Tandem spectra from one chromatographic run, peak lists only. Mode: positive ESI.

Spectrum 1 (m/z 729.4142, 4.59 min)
[120.0793, 23]
[155.1171, 20]
[169.1326, 16]
[183.1105, 21]
[195.1133, 17]
[197.1266, 17]
[199.1080, 37]
[200.1384, 100]
[201.1283, 18]
[217.1314, 16]
[227.1013, 64]
[228.1344, 33]
[229.1190, 26]
[230.1168, 14]
[245.1247, 20]
[296.1937, 19]
[308.1957, 17]
[342.1805, 42]
[344.1804, 86]
[345.1822, 24]
[358.2104, 14]
[455.2636, 25]
[456.2677, 14]
[472.2841, 17]
[486.2730, 19]
[583.3217, 68]
[584.3204, 27]
[638.3452, 31]

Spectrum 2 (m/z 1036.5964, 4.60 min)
[199.1083, 10]
[227.1022, 25]
[229.1180, 9]
[247.1277, 7]
[342.1790, 6]
[344.1802, 100]
[345.1836, 20]
[454.2311, 7]
[455.2622, 10]
[472.2364, 10]
[472.2877, 5]
[583.3237, 28]
[584.3250, 7]
[585.3189, 6]
[638.3433, 5]
[682.3852, 5]
[751.4370, 5]
[926.4975, 23]
[927.5029, 14]
[928.5004, 5]

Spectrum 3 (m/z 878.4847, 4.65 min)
[120.0826, 40]
[183.1508, 32]
[199.1076, 35]
[203.0658, 29]
[226.1167, 39]
[227.1024, 72]
[228.1107, 31]
[229.1161, 38]
[229.1543, 52]
[230.1126, 49]
[245.1158, 57]
[263.1392, 30]
[283.1062, 43]
[296.1929, 59]
[326.2134, 34]
[340.1710, 61]
[344.1800, 100]
[345.1866, 63]
[383.2365, 34]
[453.2513, 49]
[455.2596, 31]
[473.2781, 31]
[522.2668, 46]
[537.3054, 31]
[583.3224, 48]
[638.3535, 38]
[763.9302, 46]
[779.8922, 29]

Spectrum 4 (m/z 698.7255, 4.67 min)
[86.0973, 60]
[101.0692, 38]
[110.0703, 50]
[126.0560, 39]
[130.1052, 34]
[156.0763, 48]
[183.1526, 67]
[197.1293, 69]
[201.0903, 37]
[211.1443, 43]
[215.1385, 45]
[226.1140, 39]
[227.1036, 36]
[229.1118, 59]
[229.1536, 46]
[230.1095, 66]
[245.1188, 100]
[263.1383, 64]
[296.1039, 37]
[310.2041, 44]
[313.1537, 34]
[344.1879, 40]
[360.1900, 88]
[416.2344, 47]
[474.2851, 42]
[474.7530, 41]
[494.2946, 37]
[583.3229, 43]

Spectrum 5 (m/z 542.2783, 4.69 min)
[86.1022, 43]
[110.0677, 34]
[120.0810, 68]
[129.1027, 41]
[136.0761, 51]
[140.0750, 31]
[155.0829, 53]
[167.0872, 46]
[169.1332, 33]
[172.1152, 31]
[174.0576, 39]
[183.1494, 100]
[187.1091, 44]
[213.0900, 85]
[217.1292, 53]
[229.1591, 29]
[247.1133, 27]
[266.1398, 56]
[284.1587, 64]
[309.1977, 27]
[312.1659, 39]
[337.2250, 90]
[367.1931, 28]
[399.1997, 27]
[404.1825, 28]
[447.2097, 40]
[475.2209, 70]
[487.2382, 30]

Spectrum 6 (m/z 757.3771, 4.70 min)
[120.0829, 27]
[129.0982, 28]
[136.0724, 27]
[143.1080, 25]
[147.0721, 30]
[169.0913, 27]
[169.1333, 25]
[199.1078, 45]
[213.0837, 26]
[215.1516, 31]
[227.0992, 97]
[229.1183, 30]
[229.1565, 74]
[242.1457, 27]
[247.1326, 24]
[263.1439, 30]
[267.1340, 43]
[271.1358, 26]
[284.1148, 23]
[288.1138, 24]
[318.1216, 27]
[326.2058, 33]
[344.1768, 100]
[372.1864, 25]
[472.2134, 28]
[483.2594, 27]
[515.2964, 23]
[568.2355, 23]

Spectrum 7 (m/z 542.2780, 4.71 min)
[111.0742, 27]
[120.0810, 37]
[126.0539, 25]
[127.0877, 22]
[129.1033, 49]
[136.0752, 100]
[138.1323, 22]
[155.0814, 66]
[183.1460, 63]
[187.1077, 56]
[188.1405, 25]
[213.0858, 92]
[217.1329, 41]
[233.1258, 24]
[240.1703, 62]
[245.1256, 59]
[266.1328, 76]
[284.1592, 43]
[290.1540, 26]
[312.1548, 43]
[337.2201, 70]
[338.2319, 45]
[365.2237, 28]
[367.1635, 36]
[429.2111, 23]
[447.2297, 25]
[475.2165, 49]
[487.2154, 28]

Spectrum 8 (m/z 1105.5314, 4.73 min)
[157.0619, 5]
[227.1058, 9]
[229.1198, 6]
[230.1107, 5]
[244.1334, 7]
[245.1071, 5]
[247.1264, 6]
[312.1898, 4]
[314.1818, 5]
[338.2299, 8]
[344.1813, 13]
[346.1693, 5]
[454.2259, 4]
[455.2607, 4]
[561.2475, 6]
[583.3180, 13]
[584.3285, 7]
[639.3538, 5]
[862.4532, 4]
[926.4869, 10]
[952.5197, 4]
[1032.6096, 5]
[1033.6002, 9]
[1084.5186, 4]
[1084.5641, 4]
[1085.5189, 4]
[1085.5789, 6]
[1105.5338, 100]

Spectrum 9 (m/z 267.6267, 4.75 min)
[84.0768, 5]
[86.0937, 4]
[93.0443, 8]
[96.0821, 4]
[109.1019, 4]
[110.0711, 40]
[111.0752, 10]
[120.0783, 6]
[129.1042, 6]
[138.0707, 4]
[140.0507, 12]
[141.0541, 6]
[167.0612, 100]
[168.0615, 17]
[175.1180, 4]
[178.0898, 5]
[178.1343, 11]
[185.0699, 52]
[186.0764, 6]
[187.0794, 6]
[195.0554, 11]
[209.1037, 7]
[212.0783, 8]
[213.0678, 8]
[215.1162, 4]
[223.1556, 5]
[227.1170, 9]
[262.1226, 5]

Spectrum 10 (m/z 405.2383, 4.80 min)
[98.0566, 5]
[110.0700, 5]
[112.1108, 4]
[130.0621, 11]
[147.0742, 7]
[158.0598, 7]
[195.1490, 8]
[211.1210, 5]
[211.1802, 7]
[214.1201, 100]
[215.1212, 9]
[216.1256, 4]
[223.1418, 33]
[229.1326, 9]
[232.1309, 7]
[239.1794, 4]
[243.1488, 8]
[244.1300, 5]
[293.1868, 6]
[324.2058, 9]
[325.2081, 5]
[342.2118, 6]
[352.1967, 5]
[391.2692, 8]

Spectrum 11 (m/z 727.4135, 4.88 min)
[129.0992, 33]
[157.1392, 37]
[167.1203, 26]
[183.1495, 20]
[195.1123, 25]
[215.1366, 25]
[217.1217, 22]
[227.1053, 22]
[229.1547, 74]
[230.1124, 29]
[245.1121, 26]
[261.1334, 100]
[263.1287, 25]
[289.1243, 77]
[297.1800, 26]
[314.1711, 22]
[324.1522, 22]
[337.2278, 22]
[344.1798, 21]
[355.1711, 24]
[368.1970, 26]
[386.1827, 22]
[418.2212, 22]
[439.2910, 37]
[441.1407, 23]
[455.2596, 30]
[577.3456, 22]
[583.3243, 25]

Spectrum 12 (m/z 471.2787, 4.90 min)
[110.0952, 24]
[124.1242, 12]
[129.1002, 28]
[136.0717, 14]
[146.0614, 15]
[147.0793, 12]
[155.1210, 15]
[167.1171, 23]
[185.0643, 12]
[198.1137, 12]
[213.1188, 14]
[217.1409, 16]
[223.1792, 29]
[224.1835, 18]
[234.1261, 12]
[240.1346, 14]
[245.1143, 20]
[266.1198, 15]
[266.1845, 14]
[269.1857, 100]
[270.1884, 25]
[282.1814, 12]
[295.1439, 13]
[312.1925, 81]
[313.1965, 15]
[326.2053, 40]
[359.2005, 12]
[369.1424, 14]

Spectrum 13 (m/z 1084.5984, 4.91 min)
[226.1285, 24]
[227.1021, 26]
[229.1553, 35]
[230.1144, 24]
[245.1286, 26]
[308.1924, 33]
[314.1721, 40]
[326.1663, 23]
[326.2010, 25]
[344.1848, 100]
[365.2248, 29]
[392.2302, 23]
[409.2345, 27]
[455.2747, 23]
[472.2811, 25]
[519.3051, 23]
[583.3281, 37]
[584.3236, 29]
[609.3340, 24]
[610.3329, 27]
[617.7771, 27]
[639.3447, 30]
[826.2271, 26]
[848.4366, 28]
[926.4948, 48]
[927.5127, 34]
[1032.6033, 24]
[1033.6088, 30]

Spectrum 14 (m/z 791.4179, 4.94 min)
[84.0804, 10]
[111.0372, 11]
[183.1485, 26]
[211.1415, 14]
[215.1394, 12]
[229.1533, 100]
[230.1160, 13]
[240.0459, 12]
[244.1264, 19]
[258.0630, 14]
[284.1075, 10]
[316.1357, 11]
[325.1369, 73]
[326.1397, 14]
[326.2005, 15]
[342.2435, 13]
[353.1352, 42]
[358.2322, 11]
[425.2872, 13]
[439.2942, 20]
[450.1885, 15]
[451.1822, 12]
[496.1806, 10]
[519.2137, 16]
[555.3216, 13]
[711.9568, 12]
[729.9091, 11]
[791.4151, 22]

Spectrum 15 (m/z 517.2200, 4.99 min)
[110.0717, 7]
[129.1052, 6]
[132.1378, 4]
[136.0732, 5]
[146.0341, 5]
[164.0473, 9]
[181.0990, 6]
[187.0631, 11]
[229.1037, 5]
[231.1216, 7]
[245.0913, 4]
[245.1394, 5]
[257.1004, 8]
[258.1100, 4]
[261.0761, 14]
[262.0771, 6]
[275.1156, 15]
[276.1154, 4]
[279.0897, 5]
[307.0800, 13]
[356.1484, 5]
[374.1588, 100]
[375.1637, 28]
[376.1696, 7]
[402.1527, 6]

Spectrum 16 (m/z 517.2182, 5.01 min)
[86.0937, 7]
[110.0744, 7]
[129.1038, 7]
[130.0910, 6]
[147.1188, 4]
[187.0638, 8]
[231.1203, 9]
[244.1651, 6]
[257.1023, 11]
[258.0987, 5]
[261.0752, 11]
[275.1118, 13]
[275.1602, 5]
[289.0671, 8]
[290.0771, 5]
[307.0873, 13]
[370.2216, 4]
[374.1621, 100]
[374.2195, 5]
[375.1657, 25]
[379.6834, 6]

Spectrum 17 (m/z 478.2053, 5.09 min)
[105.0336, 100]
[106.0354, 25]
[114.0510, 9]
[116.0704, 15]
[120.0799, 17]
[129.0960, 12]
[146.0352, 8]
[182.1581, 9]
[203.1236, 8]
[212.1323, 17]
[217.1496, 8]
[231.1247, 33]
[240.0801, 9]
[244.1307, 10]
[250.0605, 12]
[251.0617, 9]
[259.1198, 18]
[263.1406, 9]
[267.0882, 22]
[268.0721, 24]
[269.0687, 12]
[272.1252, 8]
[280.1413, 8]
[335.1503, 84]
[336.1513, 18]
[363.1319, 9]
[364.1663, 10]
[478.2033, 60]

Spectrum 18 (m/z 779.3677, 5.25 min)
[115.0824, 5]
[198.1254, 6]
[213.0641, 4]
[226.1175, 19]
[244.1356, 5]
[280.1429, 48]
[281.1467, 13]
[308.1376, 100]
[309.1408, 17]
[355.1609, 11]
[357.2044, 5]
[455.2043, 4]
[472.2365, 11]
[473.2422, 6]

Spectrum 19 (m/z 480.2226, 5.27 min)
[86.0946, 8]
[110.0713, 22]
[129.1046, 10]
[147.1130, 7]
[148.0427, 7]
[152.1485, 13]
[155.1124, 7]
[159.0861, 7]
[168.0721, 7]
[185.0726, 14]
[195.0525, 7]
[213.0670, 8]
[248.1136, 8]
[266.1276, 100]
[267.1325, 11]
[268.1360, 10]
[269.9717, 8]
[270.1608, 7]
[274.0039, 7]
[274.2013, 8]
[282.9832, 9]
[289.1253, 7]
[294.1137, 12]
[296.8144, 7]
[306.1397, 9]
[310.1314, 7]
[433.7611, 8]
[480.2154, 9]

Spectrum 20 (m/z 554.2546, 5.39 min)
[86.0967, 15]
[110.0686, 15]
[120.0758, 12]
[134.0629, 13]
[165.0733, 13]
[168.1007, 13]
[199.1065, 13]
[205.1399, 20]
[213.0612, 13]
[229.1465, 17]
[244.1569, 13]
[252.0958, 13]
[256.0309, 12]
[285.0602, 13]
[296.1010, 100]
[296.1744, 13]
[297.1074, 16]
[310.0964, 14]
[324.0980, 53]
[325.0960, 28]
[326.0695, 12]
[331.1683, 12]
[342.9700, 13]
[421.1367, 12]
[439.7097, 12]
[454.2075, 13]
[485.2562, 11]
[552.3932, 12]

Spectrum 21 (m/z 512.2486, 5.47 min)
[95.0660, 10]
[98.0541, 7]
[102.0683, 9]
[108.0559, 7]
[110.0686, 15]
[120.0820, 14]
[129.0666, 7]
[136.0720, 10]
[168.0662, 8]
[185.0663, 9]
[195.0469, 8]
[211.1451, 7]
[212.0816, 21]
[213.0648, 22]
[244.1617, 9]
[245.7608, 7]
[266.1297, 18]
[280.1436, 100]
[281.1477, 35]
[297.0644, 7]
[308.1408, 30]
[309.1471, 15]
[314.1222, 7]
[347.6869, 8]
[380.2347, 11]
[415.1858, 8]
[424.5208, 8]
[483.2395, 7]

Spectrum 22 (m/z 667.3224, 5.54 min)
[185.0703, 6]
[195.0506, 5]
[264.1117, 77]
[265.1172, 14]
[292.1071, 100]
[293.1087, 16]
[622.0221, 14]

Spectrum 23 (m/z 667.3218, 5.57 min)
[167.0619, 5]
[213.0662, 9]
[264.1136, 90]
[265.1148, 25]
[266.1204, 4]
[292.1082, 100]
[293.1095, 18]
[439.1786, 4]
[622.0262, 17]

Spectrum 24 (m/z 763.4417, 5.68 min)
[86.0971, 35]
[99.0507, 16]
[100.0801, 14]
[120.0814, 100]
[185.1580, 19]
[219.1530, 16]
[230.1179, 19]
[245.1824, 19]
[247.1375, 20]
[273.1290, 71]
[314.1586, 14]
[332.1671, 12]
[357.2253, 12]
[375.1935, 16]
[420.1920, 78]
[421.1956, 17]
[422.2062, 12]
[433.6743, 13]
[436.0204, 13]
[492.1067, 13]
[498.0598, 12]
[515.1454, 12]
[516.6218, 12]
[519.2495, 36]
[520.2531, 20]
[633.3578, 16]
[644.0176, 12]
[739.9803, 14]

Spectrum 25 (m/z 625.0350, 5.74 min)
[393.9683, 5]
[475.9952, 4]
[477.9874, 7]
[540.0054, 16]
[541.0086, 5]
[558.0151, 6]
[622.0293, 100]
[623.0313, 36]

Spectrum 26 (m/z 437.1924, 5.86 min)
[72.9098, 4]
[84.0869, 5]
[97.9991, 5]
[120.0828, 4]
[122.0359, 5]
[136.0393, 4]
[140.0021, 5]
[166.9945, 4]
[175.1182, 4]
[177.1151, 5]
[194.0956, 4]
[202.1220, 5]
[207.1264, 4]
[224.0808, 4]
[240.9024, 5]
[276.9007, 4]
[277.1309, 4]
[295.1937, 6]
[299.2684, 5]
[303.1170, 8]
[321.1924, 4]
[325.2018, 4]
[337.0181, 5]
[351.1541, 4]
[417.7703, 4]
[419.1813, 4]
[423.2282, 4]
[437.1911, 100]

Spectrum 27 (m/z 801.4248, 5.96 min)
[121.0868, 11]
[136.0732, 11]
[155.0827, 12]
[156.0720, 18]
[169.0943, 17]
[186.1150, 11]
[211.1445, 27]
[212.1049, 14]
[229.1535, 100]
[230.1574, 35]
[266.1544, 11]
[268.0894, 14]
[283.1840, 11]
[313.0192, 13]
[335.1504, 60]
[353.1274, 11]
[363.1498, 48]
[364.1548, 15]
[402.9645, 12]
[439.2925, 21]
[440.3103, 16]
[450.7067, 12]
[460.2032, 16]
[471.1643, 12]
[484.5647, 13]
[556.9625, 11]
[573.2596, 14]
[616.2958, 14]

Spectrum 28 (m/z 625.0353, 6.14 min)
[393.9720, 5]
[455.9880, 4]
[475.9969, 6]
[477.9879, 9]
[540.0070, 16]
[541.0094, 6]
[558.0156, 5]
[622.0292, 100]
[623.0316, 39]

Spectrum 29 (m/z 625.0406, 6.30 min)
[393.9690, 4]
[455.9871, 4]
[475.9926, 6]
[477.9871, 8]
[540.0045, 18]
[541.0052, 6]
[558.0190, 7]
[622.0287, 100]
[623.0288, 40]

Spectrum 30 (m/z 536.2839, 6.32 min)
[108.1200, 7]
[128.9989, 9]
[129.1027, 7]
[176.0715, 7]
[182.0668, 8]
[189.0743, 9]
[195.0605, 13]
[201.0983, 8]
[211.1433, 7]
[213.0828, 18]
[229.1569, 11]
[259.8298, 8]
[277.7082, 8]
[280.1436, 100]
[281.1478, 19]
[282.1539, 11]
[302.1912, 9]
[308.1384, 13]
[309.1206, 8]
[311.1588, 9]
[329.2200, 9]
[352.2087, 8]
[371.1616, 8]
[406.6758, 10]
[421.0266, 8]
[437.1792, 9]
[483.1786, 8]
[528.6639, 9]

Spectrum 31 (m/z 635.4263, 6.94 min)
[113.0761, 7]
[186.0824, 8]
[187.0272, 6]
[207.8018, 5]
[243.1038, 5]
[267.1638, 5]
[294.1391, 7]
[294.2209, 6]
[295.1797, 6]
[317.1118, 6]
[317.2039, 5]
[326.6908, 6]
[330.0443, 5]
[331.2225, 6]
[334.1230, 5]
[348.8444, 6]
[351.1761, 6]
[365.1337, 11]
[365.2190, 6]
[387.1928, 7]
[419.2379, 6]
[470.9657, 5]
[481.2314, 6]
[495.2073, 7]
[516.5403, 6]
[551.2305, 6]
[615.3484, 6]
[635.4278, 100]

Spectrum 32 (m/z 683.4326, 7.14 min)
[180.9235, 5]
[199.0898, 5]
[207.1492, 5]
[219.1156, 5]
[230.1087, 5]
[233.1205, 5]
[276.9933, 4]
[286.0883, 5]
[301.1385, 10]
[302.1361, 5]
[304.8406, 5]
[307.1320, 4]
[310.1457, 4]
[331.1758, 5]
[341.1872, 4]
[342.1793, 5]
[396.9105, 5]
[400.8248, 4]
[405.1712, 7]
[445.0447, 5]
[477.0724, 5]
[510.9271, 6]
[552.8889, 5]
[597.2108, 5]
[597.3711, 4]
[623.8493, 5]
[681.3168, 4]
[683.4346, 100]

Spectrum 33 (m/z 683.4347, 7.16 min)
[113.0191, 7]
[142.9550, 7]
[174.1068, 6]
[177.0541, 7]
[181.0892, 7]
[186.1231, 10]
[233.1173, 11]
[235.0668, 8]
[236.1316, 7]
[237.1223, 7]
[243.1317, 6]
[243.8420, 6]
[257.8822, 6]
[284.1314, 8]
[293.1955, 7]
[294.1187, 8]
[319.2180, 11]
[343.2278, 6]
[356.2379, 6]
[363.2199, 8]
[365.1849, 6]
[367.0753, 6]
[369.7957, 7]
[371.2879, 6]
[405.1660, 7]
[408.1643, 10]
[591.2842, 7]
[683.4329, 100]

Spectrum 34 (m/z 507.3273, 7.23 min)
[105.0725, 5]
[116.0634, 4]
[140.0774, 5]
[156.0721, 9]
[171.0682, 7]
[184.8779, 5]
[186.0769, 4]
[192.0847, 4]
[197.1258, 5]
[199.0961, 5]
[200.1065, 5]
[211.1482, 4]
[215.1322, 7]
[217.0784, 5]
[235.9333, 5]
[243.1126, 7]
[243.9881, 4]
[284.8088, 4]
[301.1515, 5]
[324.1380, 5]
[339.1834, 5]
[346.0473, 4]
[377.0712, 4]
[394.9369, 4]
[422.2139, 4]
[423.2118, 4]
[439.3267, 5]
[507.3271, 100]

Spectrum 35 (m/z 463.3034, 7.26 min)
[95.0696, 6]
[98.0365, 6]
[109.1103, 6]
[111.0770, 5]
[112.0491, 6]
[120.9863, 5]
[133.0626, 6]
[141.0506, 5]
[156.0809, 5]
[175.0786, 5]
[183.1144, 5]
[186.0881, 5]
[198.9131, 5]
[244.1184, 6]
[246.0727, 5]
[249.1066, 6]
[301.1349, 5]
[323.2532, 7]
[327.1833, 5]
[328.1620, 5]
[335.2249, 6]
[345.2320, 6]
[379.1272, 6]
[383.0036, 4]
[386.1533, 5]
[397.1689, 5]
[447.3497, 5]
[463.3005, 100]

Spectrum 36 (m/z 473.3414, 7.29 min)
[91.0639, 10]
[95.0909, 9]
[98.0895, 7]
[174.1119, 6]
[177.1148, 7]
[197.1284, 10]
[212.1423, 9]
[213.2265, 8]
[214.0109, 7]
[217.8754, 6]
[229.1133, 6]
[230.9039, 7]
[250.8758, 6]
[265.0818, 6]
[279.0479, 6]
[284.2150, 6]
[301.1484, 7]
[305.1700, 7]
[324.1483, 6]
[341.1427, 6]
[346.2354, 6]
[370.1663, 7]
[376.1063, 7]
[392.0264, 7]
[393.1183, 6]
[421.1242, 6]
[426.4191, 8]
[473.3387, 100]

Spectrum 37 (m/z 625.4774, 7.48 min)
[327.2274, 8]
[331.9541, 4]
[393.9677, 5]
[475.9969, 5]
[477.9901, 6]
[540.0054, 16]
[541.0074, 6]
[558.0179, 5]
[622.0292, 100]
[623.0306, 50]

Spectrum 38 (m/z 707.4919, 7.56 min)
[90.0708, 17]
[154.0843, 13]
[191.0996, 10]
[199.0982, 10]
[244.8456, 12]
[246.0727, 10]
[250.2090, 11]
[256.0437, 13]
[290.2623, 10]
[297.1880, 11]
[299.3369, 13]
[314.1209, 11]
[314.2019, 11]
[315.1822, 10]
[321.2391, 10]
[327.2296, 20]
[328.2278, 17]
[395.1579, 10]
[403.1441, 10]
[403.2638, 10]
[435.7341, 10]
[446.9462, 11]
[534.1765, 10]
[562.3326, 11]
[620.1162, 10]
[629.3024, 10]
[688.1356, 12]
[707.4876, 100]

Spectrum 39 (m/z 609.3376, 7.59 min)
[87.9815, 9]
[113.0190, 11]
[183.1493, 9]
[189.0661, 9]
[204.2355, 11]
[218.0046, 9]
[226.1264, 9]
[227.0966, 11]
[233.0657, 9]
[233.1338, 10]
[239.0576, 9]
[255.0459, 12]
[283.2508, 9]
[295.1063, 9]
[295.1525, 10]
[299.1990, 10]
[306.2406, 9]
[307.0203, 9]
[313.0718, 10]
[313.1949, 9]
[315.2293, 10]
[327.2285, 42]
[328.2305, 12]
[339.2144, 9]
[345.2709, 11]
[382.1131, 10]
[524.0851, 9]
[609.3379, 100]

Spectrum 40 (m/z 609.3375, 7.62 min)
[90.9804, 12]
[142.9455, 9]
[218.0251, 9]
[230.1163, 9]
[232.9473, 10]
[233.1203, 10]
[243.1161, 18]
[271.1651, 10]
[272.1414, 12]
[285.1071, 10]
[287.1312, 11]
[293.2124, 11]
[305.2415, 19]
[315.2385, 9]
[321.2463, 14]
[323.2150, 9]
[327.2252, 33]
[328.2289, 31]
[333.9267, 10]
[343.2534, 9]
[353.1978, 10]
[353.2389, 10]
[368.1003, 12]
[408.0879, 9]
[425.2789, 9]
[434.7054, 9]
[462.7281, 10]
[609.3337, 100]

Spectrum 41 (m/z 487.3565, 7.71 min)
[107.9670, 4]
[133.0601, 4]
[173.0799, 4]
[176.0133, 4]
[184.8840, 7]
[185.0587, 5]
[186.1337, 6]
[196.0719, 5]
[200.0161, 4]
[219.1387, 4]
[220.8990, 3]
[235.1610, 4]
[261.9228, 4]
[267.1927, 4]
[274.1847, 5]
[283.0499, 4]
[283.1636, 5]
[291.2753, 5]
[305.1651, 5]
[323.2577, 4]
[325.2193, 7]
[327.2260, 5]
[345.2426, 4]
[354.2817, 5]
[415.2624, 4]
[430.2902, 4]
[450.1493, 4]
[487.3570, 100]

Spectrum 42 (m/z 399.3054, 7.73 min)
[101.0727, 10]
[111.1209, 10]
[115.9619, 17]
[116.9677, 10]
[118.0892, 9]
[129.9804, 8]
[133.0579, 10]
[140.8900, 9]
[145.1042, 13]
[147.1129, 11]
[148.0899, 12]
[161.1334, 8]
[189.0987, 12]
[199.1456, 10]
[223.0758, 9]
[233.8977, 9]
[252.1777, 12]
[279.2337, 8]
[287.9636, 11]
[288.0412, 10]
[293.1850, 13]
[310.9403, 9]
[330.8823, 9]
[350.2079, 11]
[352.1039, 8]
[363.0453, 11]
[367.9971, 9]
[399.3044, 100]

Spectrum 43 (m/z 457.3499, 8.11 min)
[82.9452, 7]
[93.0723, 8]
[101.1028, 5]
[143.9908, 5]
[153.0916, 4]
[162.9072, 4]
[177.0489, 5]
[184.9265, 4]
[219.1008, 4]
[253.0595, 4]
[254.9857, 4]
[261.1336, 10]
[267.0827, 6]
[288.1361, 4]
[326.0877, 5]
[327.2553, 5]
[339.2183, 4]
[343.2058, 5]
[353.2355, 4]
[361.2227, 4]
[395.1738, 5]
[412.0248, 4]
[414.2187, 5]
[414.7002, 4]
[415.1132, 5]
[435.4894, 5]
[455.3226, 6]
[457.3473, 100]

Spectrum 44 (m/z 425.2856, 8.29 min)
[116.9838, 5]
[117.0354, 5]
[117.9079, 6]
[139.1237, 9]
[140.0608, 5]
[152.9906, 9]
[157.0195, 6]
[184.0894, 7]
[184.9913, 6]
[186.1258, 6]
[189.0217, 8]
[191.0731, 9]
[197.1312, 5]
[199.0224, 7]
[209.0186, 8]
[215.1437, 15]
[234.0348, 8]
[244.0593, 7]
[253.1669, 7]
[272.8732, 6]
[278.8156, 7]
[301.1369, 8]
[321.2882, 8]
[325.3162, 7]
[403.9625, 6]
[409.2654, 6]
[423.2850, 7]
[425.2856, 100]

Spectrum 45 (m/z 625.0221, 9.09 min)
[393.9685, 5]
[413.9778, 5]
[415.9733, 4]
[475.9911, 4]
[477.9891, 7]
[540.0043, 16]
[541.0082, 4]
[558.0165, 6]
[622.0290, 100]
[623.0325, 42]

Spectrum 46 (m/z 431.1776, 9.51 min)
[121.1022, 9]
[135.0834, 9]
[151.0863, 8]
[156.1490, 10]
[159.0737, 10]
[162.9047, 9]
[165.9838, 8]
[180.9448, 9]
[184.8871, 13]
[189.0006, 9]
[192.0708, 7]
[199.1094, 10]
[228.0646, 11]
[229.0924, 9]
[231.9897, 8]
[235.1583, 8]
[244.0749, 8]
[251.0838, 8]
[264.8038, 9]
[273.1492, 11]
[312.9524, 12]
[327.2372, 7]
[356.1141, 10]
[391.2872, 9]
[415.1638, 8]
[416.1464, 9]
[418.1478, 8]
[431.1761, 100]

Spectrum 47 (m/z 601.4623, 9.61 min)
[101.0950, 4]
[123.0813, 5]
[133.0696, 4]
[162.9050, 10]
[164.9306, 5]
[177.9919, 4]
[183.0310, 4]
[213.0152, 5]
[236.1656, 5]
[238.1032, 5]
[284.2558, 5]
[284.8105, 7]
[293.2130, 4]
[319.9043, 5]
[327.2557, 4]
[332.9872, 5]
[353.8152, 5]
[365.9571, 6]
[392.2363, 4]
[392.7203, 5]
[400.9724, 4]
[433.3563, 7]
[461.2336, 5]
[466.4050, 5]
[519.2373, 5]
[558.9964, 5]
[574.3889, 4]
[601.4610, 100]

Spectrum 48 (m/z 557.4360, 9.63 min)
[93.0705, 3]
[103.9225, 4]
[109.0958, 3]
[124.0401, 3]
[131.0730, 3]
[162.9074, 3]
[175.0207, 3]
[177.0463, 3]
[185.8902, 3]
[199.1096, 3]
[219.1098, 3]
[244.0286, 3]
[248.2072, 3]
[249.0974, 3]
[273.1758, 3]
[276.2727, 3]
[284.8156, 3]
[300.8282, 3]
[333.0995, 3]
[356.1483, 3]
[382.7784, 3]
[429.3269, 3]
[446.7155, 4]
[457.8323, 3]
[477.7937, 3]
[526.9018, 3]
[555.3710, 5]
[557.4394, 100]

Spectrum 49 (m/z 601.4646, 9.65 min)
[83.0484, 8]
[101.0729, 7]
[107.9693, 7]
[124.0866, 7]
[133.0948, 8]
[142.0488, 9]
[146.8650, 9]
[179.0967, 7]
[184.8846, 14]
[203.1209, 9]
[205.0006, 8]
[221.0502, 7]
[229.1467, 8]
[235.1128, 9]
[284.8056, 12]
[295.9456, 7]
[308.1781, 7]
[309.1595, 7]
[321.2423, 10]
[327.2462, 8]
[331.1434, 7]
[342.1537, 7]
[374.0935, 7]
[398.9488, 7]
[401.1434, 7]
[435.0004, 7]
[437.9156, 7]
[601.4650, 100]

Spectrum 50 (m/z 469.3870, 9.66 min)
[101.0728, 3]
[115.0782, 4]
[119.0872, 3]
[136.0624, 2]
[151.1034, 2]
[152.1927, 2]
[162.9072, 2]
[167.9848, 3]
[185.0075, 2]
[191.8993, 3]
[195.1490, 3]
[198.0953, 2]
[211.0727, 2]
[224.8788, 2]
[225.0487, 3]
[227.0571, 2]
[240.0792, 2]
[245.0790, 2]
[286.8384, 3]
[301.1590, 3]
[301.1831, 2]
[426.3251, 3]
[432.9792, 2]
[452.7007, 2]
[466.3228, 3]
[467.3224, 3]
[467.5261, 6]
[469.3833, 100]

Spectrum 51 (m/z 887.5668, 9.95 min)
[97.0274, 5]
[141.0695, 4]
[146.9179, 6]
[151.0032, 6]
[164.0305, 5]
[190.8983, 5]
[191.8973, 4]
[225.2290, 4]
[267.8629, 5]
[293.9551, 5]
[328.2664, 5]
[342.7512, 5]
[343.2156, 4]
[345.1418, 5]
[352.8096, 4]
[354.2747, 4]
[384.8809, 5]
[387.2908, 5]
[433.1364, 5]
[434.3121, 5]
[504.7050, 5]
[553.4030, 5]
[562.4080, 5]
[747.4981, 4]
[844.5541, 6]
[844.6465, 5]
[885.3210, 5]
[887.5654, 100]

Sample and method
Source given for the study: environmental samples
Acquired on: maXis
Preparation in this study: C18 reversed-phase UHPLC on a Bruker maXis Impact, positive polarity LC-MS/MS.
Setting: cave
Material: bacterial isolate
Project: Cave Bacteria Metabolic Profiling
Tags: Cave Bacteria
Accession: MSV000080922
